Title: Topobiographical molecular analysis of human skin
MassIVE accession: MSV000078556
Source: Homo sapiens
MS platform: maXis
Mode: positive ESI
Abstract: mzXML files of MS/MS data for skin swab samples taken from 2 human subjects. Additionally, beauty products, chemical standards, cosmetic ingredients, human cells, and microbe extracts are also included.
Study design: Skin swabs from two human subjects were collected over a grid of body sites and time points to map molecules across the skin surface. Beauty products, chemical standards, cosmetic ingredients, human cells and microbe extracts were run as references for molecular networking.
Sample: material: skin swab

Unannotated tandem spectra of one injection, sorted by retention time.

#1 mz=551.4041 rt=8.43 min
551.404 (100%) / 549.428 (33%) / 548.927 (64%) / 548.424 (66%) / 542.891 (25%) / 542.388 (46%) / 540.912 (34%) / 540.414 (77%) / 539.915 (61%) / 173.152 (44%)

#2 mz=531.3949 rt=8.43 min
529.400 (11%) / 349.252 (15%) / 292.214 (10%) / 291.217 (11%) / 233.174 (12%) / 231.193 (11%) / 175.129 (25%) / 173.153 (36%) / 142.115 (11%) / 141.112 (100%)

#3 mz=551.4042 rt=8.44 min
551.404 (100%) / 549.429 (25%) / 548.928 (61%) / 548.425 (50%) / 542.891 (21%) / 542.388 (34%) / 540.913 (29%) / 540.414 (63%) / 539.912 (44%) / 173.153 (42%)

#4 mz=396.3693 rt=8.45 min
396.371 (100%) / 394.296 (35%) / 393.293 (25%) / 255.210 (34%) / 213.164 (25%) / 173.130 (22%) / 145.100 (74%) / 133.101 (34%) / 125.131 (25%) / 107.086 (25%)

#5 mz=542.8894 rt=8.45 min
540.412 (100%) / 539.911 (76%) / 272.198 (33%) / 269.717 (40%) / 243.175 (26%) / 231.193 (40%) / 214.154 (60%) / 173.152 (97%) / 117.089 (27%) / 115.111 (34%)

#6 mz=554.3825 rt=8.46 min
554.384 (35%) / 552.406 (21%) / 551.906 (86%) / 551.405 (100%) / 550.902 (83%) / 543.392 (19%) / 542.893 (26%) / 542.389 (24%) / 272.196 (12%) / 173.154 (18%)

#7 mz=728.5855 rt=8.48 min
728.586 (100%) / 725.519 (3%) / 713.557 (3%) / 712.559 (10%) / 711.556 (17%) / 337.891 (3%) / 334.759 (3%) / 231.134 (3%) / 162.119 (2%) / 133.085 (8%)

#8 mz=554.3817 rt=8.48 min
554.384 (35%) / 552.407 (19%) / 551.906 (57%) / 551.406 (100%) / 550.903 (62%) / 543.394 (15%) / 542.891 (21%) / 542.391 (14%) / 243.175 (11%) / 173.152 (12%)

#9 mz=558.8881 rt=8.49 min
558.890 (100%) / 554.432 (14%) / 553.923 (16%) / 552.375 (11%) / 551.373 (13%) / 550.370 (45%) / 537.353 (11%) / 251.160 (21%) / 199.137 (11%) / 115.109 (17%)

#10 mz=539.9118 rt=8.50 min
539.913 (86%) / 298.739 (23%) / 269.718 (35%) / 243.175 (16%) / 233.175 (26%) / 231.194 (31%) / 175.131 (17%) / 173.153 (100%) / 117.090 (19%) / 115.111 (38%)

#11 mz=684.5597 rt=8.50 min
684.560 (100%) / 682.536 (3%) / 668.540 (8%) / 667.534 (25%) / 415.256 (5%) / 385.365 (4%) / 341.341 (5%) / 221.138 (10%) / 177.108 (9%) / 133.085 (5%)

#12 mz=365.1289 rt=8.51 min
363.267 (79%) / 363.177 (79%) / 339.170 (63%) / 228.822 (79%) / 228.022 (79%) / 190.900 (79%) / 153.023 (100%) / 142.111 (88%)

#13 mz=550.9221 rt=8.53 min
548.927 (78%) / 548.425 (100%) / 543.389 (19%) / 542.889 (23%) / 542.389 (32%) / 540.915 (23%) / 540.413 (50%) / 539.911 (64%) / 231.193 (20%) / 173.152 (48%)

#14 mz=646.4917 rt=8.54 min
646.491 (100%) / 643.560 (7%) / 333.734 (8%) / 255.226 (10%) / 199.098 (6%) / 173.139 (7%) / 131.089 (7%) / 130.160 (7%) / 109.100 (8%) / 93.073 (7%)

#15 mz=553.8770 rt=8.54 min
553.883 (66%) / 551.904 (37%) / 551.404 (100%) / 550.902 (86%) / 543.395 (14%) / 542.888 (26%) / 542.388 (22%) / 243.173 (20%) / 231.193 (11%) / 214.155 (12%)

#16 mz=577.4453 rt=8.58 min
577.444 (100%) / 569.937 (15%) / 569.436 (24%) / 568.933 (45%) / 299.745 (11%) / 269.720 (15%) / 231.195 (15%) / 228.996 (16%) / 173.152 (13%) / 117.090 (16%)

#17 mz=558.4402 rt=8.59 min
558.439 (100%) / 556.504 (6%) / 556.448 (6%) / 551.212 (8%) / 538.472 (6%) / 499.257 (6%) / 381.327 (6%) / 223.143 (6%) / 173.153 (8%) / 123.082 (6%)

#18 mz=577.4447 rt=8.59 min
577.444 (100%) / 569.932 (14%) / 569.433 (42%) / 568.930 (30%) / 348.268 (11%) / 298.737 (13%) / 233.178 (11%) / 231.202 (14%) / 173.151 (15%) / 115.112 (16%)

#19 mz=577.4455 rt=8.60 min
577.445 (100%) / 571.911 (5%) / 571.409 (7%) / 569.934 (9%) / 569.433 (16%) / 568.932 (30%) / 298.739 (6%) / 173.153 (7%) / 117.088 (5%) / 115.110 (6%)

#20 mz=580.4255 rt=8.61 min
580.423 (96%) / 578.447 (43%) / 577.946 (100%) / 577.447 (96%) / 571.413 (28%) / 569.938 (14%) / 569.435 (52%) / 568.930 (31%) / 173.152 (22%) / 117.091 (12%)

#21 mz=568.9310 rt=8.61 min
568.933 (100%) / 301.223 (24%) / 298.741 (32%) / 272.194 (22%) / 243.175 (19%) / 233.174 (26%) / 231.195 (37%) / 173.152 (31%) / 117.090 (18%) / 115.110 (31%)

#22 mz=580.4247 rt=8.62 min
580.425 (84%) / 578.448 (51%) / 577.948 (100%) / 577.446 (66%) / 571.913 (17%) / 571.409 (26%) / 569.936 (22%) / 569.434 (35%) / 568.933 (39%) / 173.152 (32%)

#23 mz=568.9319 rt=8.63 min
568.930 (100%) / 327.761 (23%) / 291.218 (17%) / 289.236 (19%) / 269.721 (33%) / 233.175 (29%) / 231.193 (41%) / 173.153 (62%) / 117.090 (29%) / 115.110 (42%)

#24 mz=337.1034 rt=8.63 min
337.101 (100%) / 335.180 (4%) / 278.933 (5%) / 232.218 (6%) / 201.168 (6%) / 151.094 (6%) / 135.126 (6%) / 107.965 (5%)

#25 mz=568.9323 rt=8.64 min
568.932 (100%) / 327.761 (18%) / 298.739 (22%) / 269.716 (25%) / 243.177 (18%) / 233.172 (17%) / 231.194 (29%) / 173.153 (67%) / 117.089 (16%) / 115.110 (32%)

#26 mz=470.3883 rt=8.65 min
470.387 (100%) / 396.765 (25%) / 341.280 (24%) / 323.330 (47%) / 269.867 (25%) / 224.086 (25%) / 191.931 (25%) / 191.067 (25%) / 160.123 (26%) / 94.038 (26%)

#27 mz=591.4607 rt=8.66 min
591.457 (100%) / 588.905 (17%) / 588.407 (13%) / 587.918 (9%) / 583.953 (8%) / 582.947 (17%) / 568.931 (8%) / 231.197 (6%) / 173.149 (6%) / 117.089 (6%)

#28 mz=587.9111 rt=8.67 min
587.913 (100%) / 584.413 (19%) / 583.951 (11%) / 583.910 (11%) / 583.448 (15%) / 582.944 (21%) / 580.397 (18%) / 251.166 (13%) / 231.192 (11%) / 173.155 (11%)

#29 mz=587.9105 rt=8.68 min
587.911 (100%) / 584.402 (20%) / 582.947 (12%) / 579.898 (21%) / 579.399 (16%) / 568.920 (9%) / 365.140 (11%) / 231.191 (8%) / 191.027 (8%) / 173.152 (10%)

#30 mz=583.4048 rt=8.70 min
583.405 (43%) / 581.428 (20%) / 580.928 (76%) / 580.427 (100%) / 579.924 (64%) / 572.413 (10%) / 571.912 (14%) / 571.411 (9%) / 214.153 (8%) / 173.152 (13%)

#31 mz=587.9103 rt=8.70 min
587.914 (100%) / 583.453 (18%) / 582.948 (41%) / 580.408 (22%) / 579.898 (40%) / 579.403 (25%) / 464.426 (17%) / 175.131 (25%) / 173.152 (25%) / 115.111 (19%)

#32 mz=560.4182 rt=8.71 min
407.297 (19%) / 349.256 (16%) / 291.214 (35%) / 233.174 (49%) / 232.185 (16%) / 231.194 (41%) / 175.130 (62%) / 173.153 (100%) / 117.090 (39%) / 115.111 (57%)

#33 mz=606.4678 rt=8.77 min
606.469 (100%) / 604.436 (13%) / 600.430 (9%) / 598.952 (15%) / 598.456 (31%) / 597.951 (50%) / 465.360 (10%) / 232.196 (10%) / 173.152 (14%) / 117.090 (10%)

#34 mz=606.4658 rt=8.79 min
606.467 (100%) / 600.928 (6%) / 598.950 (8%) / 598.457 (25%) / 597.953 (18%) / 269.717 (6%) / 231.193 (9%) / 173.152 (9%) / 117.089 (10%) / 115.112 (8%)

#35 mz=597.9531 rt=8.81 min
597.953 (100%) / 356.776 (22%) / 298.738 (25%) / 233.171 (15%) / 231.195 (15%) / 174.158 (14%) / 173.152 (47%) / 141.112 (33%) / 117.090 (17%) / 115.110 (27%)

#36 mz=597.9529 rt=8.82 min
597.954 (100%) / 299.240 (15%) / 298.737 (21%) / 270.218 (14%) / 269.718 (30%) / 233.175 (18%) / 231.194 (26%) / 174.155 (12%) / 173.152 (43%) / 115.111 (16%)

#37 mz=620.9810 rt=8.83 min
620.984 (100%) / 619.410 (26%) / 618.415 (10%) / 612.475 (10%) / 611.961 (17%) / 602.626 (10%) / 598.447 (10%) / 269.245 (10%) / 231.192 (12%) / 115.107 (12%)

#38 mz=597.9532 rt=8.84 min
597.954 (100%) / 327.758 (14%) / 298.738 (22%) / 269.717 (28%) / 241.200 (13%) / 233.174 (17%) / 231.194 (27%) / 173.152 (61%) / 117.090 (20%) / 115.111 (20%)

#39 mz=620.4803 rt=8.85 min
620.482 (100%) / 618.432 (5%) / 618.390 (10%) / 617.936 (13%) / 617.435 (14%) / 616.934 (16%) / 612.979 (7%) / 608.907 (5%) / 539.999 (8%) / 173.156 (5%)

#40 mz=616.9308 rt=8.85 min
616.930 (100%) / 613.440 (21%) / 612.483 (14%) / 609.908 (14%) / 608.925 (12%) / 608.415 (19%) / 231.190 (16%) / 173.153 (20%) / 141.110 (13%) / 117.088 (24%)

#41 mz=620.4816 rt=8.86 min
620.482 (100%) / 618.440 (10%) / 617.929 (15%) / 617.435 (26%) / 616.928 (16%) / 612.477 (13%) / 611.966 (10%) / 608.417 (11%) / 231.195 (7%) / 115.109 (11%)

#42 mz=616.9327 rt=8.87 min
616.932 (100%) / 613.427 (17%) / 611.971 (12%) / 608.921 (14%) / 608.419 (11%) / 597.955 (11%) / 233.179 (12%) / 173.151 (14%) / 117.088 (11%) / 115.109 (10%)

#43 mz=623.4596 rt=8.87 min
623.463 (69%) / 621.485 (37%) / 620.984 (71%) / 620.483 (100%) / 620.413 (9%) / 612.479 (9%) / 611.971 (14%) / 597.948 (9%) / 173.153 (13%) / 115.110 (6%)

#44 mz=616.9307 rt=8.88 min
616.931 (100%) / 613.426 (12%) / 612.965 (12%) / 612.923 (8%) / 608.914 (14%) / 608.417 (14%) / 233.172 (8%) / 231.193 (10%) / 173.152 (24%) / 115.112 (9%)

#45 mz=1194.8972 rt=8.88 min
1194.901 (100%) / 611.429 (4%) / 566.979 (6%) / 520.626 (6%) / 470.950 (7%) / 290.239 (7%) / 174.159 (4%) / 117.089 (7%) / 115.109 (11%)

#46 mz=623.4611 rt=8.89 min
623.463 (37%) / 621.486 (58%) / 620.983 (100%) / 620.481 (87%) / 619.909 (18%) / 612.475 (14%) / 611.968 (17%) / 597.947 (11%) / 117.092 (8%) / 115.111 (10%)

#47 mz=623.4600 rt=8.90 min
623.462 (60%) / 621.484 (81%) / 620.983 (100%) / 620.911 (7%) / 620.484 (93%) / 620.408 (10%) / 611.969 (9%) / 231.195 (8%) / 173.152 (13%) / 115.112 (9%)

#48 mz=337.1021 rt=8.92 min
337.103 (100%) / 335.248 (9%) / 313.063 (7%) / 244.939 (7%) / 151.096 (5%) / 123.084 (7%) / 107.964 (6%)

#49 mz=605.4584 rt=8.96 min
600.931 (15%) / 600.435 (18%) / 598.957 (48%) / 598.458 (88%) / 597.954 (100%) / 233.171 (20%) / 231.195 (16%) / 173.153 (49%) / 117.090 (35%) / 115.111 (31%)

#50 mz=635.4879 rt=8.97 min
635.487 (100%) / 629.449 (7%) / 627.980 (8%) / 627.478 (12%) / 626.978 (10%) / 291.213 (5%) / 174.152 (5%) / 173.153 (5%) / 117.090 (12%) / 115.112 (5%)

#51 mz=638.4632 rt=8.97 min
638.469 (59%) / 636.489 (26%) / 635.986 (67%) / 635.486 (100%) / 629.965 (11%) / 627.980 (13%) / 627.476 (19%) / 626.975 (26%) / 231.193 (13%) / 117.090 (10%)

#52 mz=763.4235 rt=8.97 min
763.422 (100%) / 761.673 (10%) / 760.469 (8%) / 662.481 (11%) / 644.475 (24%) / 643.469 (23%) / 299.057 (8%) / 267.150 (8%) / 232.985 (8%) / 117.089 (8%)

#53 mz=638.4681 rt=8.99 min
638.469 (74%) / 636.490 (77%) / 635.990 (91%) / 635.487 (100%) / 629.952 (18%) / 627.977 (18%) / 627.478 (28%) / 626.971 (34%) / 173.151 (18%) / 117.090 (13%)

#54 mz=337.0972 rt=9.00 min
257.257 (83%) / 257.123 (83%) / 169.098 (100%) / 133.066 (83%) / 107.965 (83%)

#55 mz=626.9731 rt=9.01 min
626.977 (92%) / 298.740 (22%) / 272.203 (28%) / 269.715 (22%) / 250.200 (26%) / 233.174 (34%) / 231.193 (55%) / 214.153 (21%) / 173.153 (100%) / 115.112 (25%)

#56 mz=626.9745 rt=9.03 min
626.975 (100%) / 327.762 (11%) / 299.239 (12%) / 298.738 (22%) / 289.233 (15%) / 269.719 (22%) / 231.195 (19%) / 173.153 (44%) / 117.089 (11%) / 115.111 (25%)

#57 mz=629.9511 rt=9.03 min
629.952 (47%) / 627.975 (76%) / 627.476 (86%) / 626.975 (57%) / 272.195 (29%) / 233.174 (34%) / 231.196 (44%) / 173.152 (100%) / 117.089 (33%) / 115.111 (35%)

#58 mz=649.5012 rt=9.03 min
649.502 (100%) / 647.451 (19%) / 647.004 (11%) / 646.947 (33%) / 646.452 (26%) / 645.960 (17%) / 641.484 (12%) / 640.987 (15%) / 637.943 (15%) / 337.107 (11%)

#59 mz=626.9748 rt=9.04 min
626.975 (100%) / 327.760 (14%) / 298.740 (19%) / 272.195 (11%) / 269.717 (34%) / 233.173 (18%) / 231.194 (32%) / 175.131 (12%) / 173.153 (45%) / 115.110 (20%)

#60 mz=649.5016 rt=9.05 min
649.505 (100%) / 647.453 (6%) / 646.953 (14%) / 646.450 (17%) / 645.950 (18%) / 641.987 (5%) / 640.987 (6%) / 637.396 (5%) / 337.099 (9%) / 173.154 (6%)
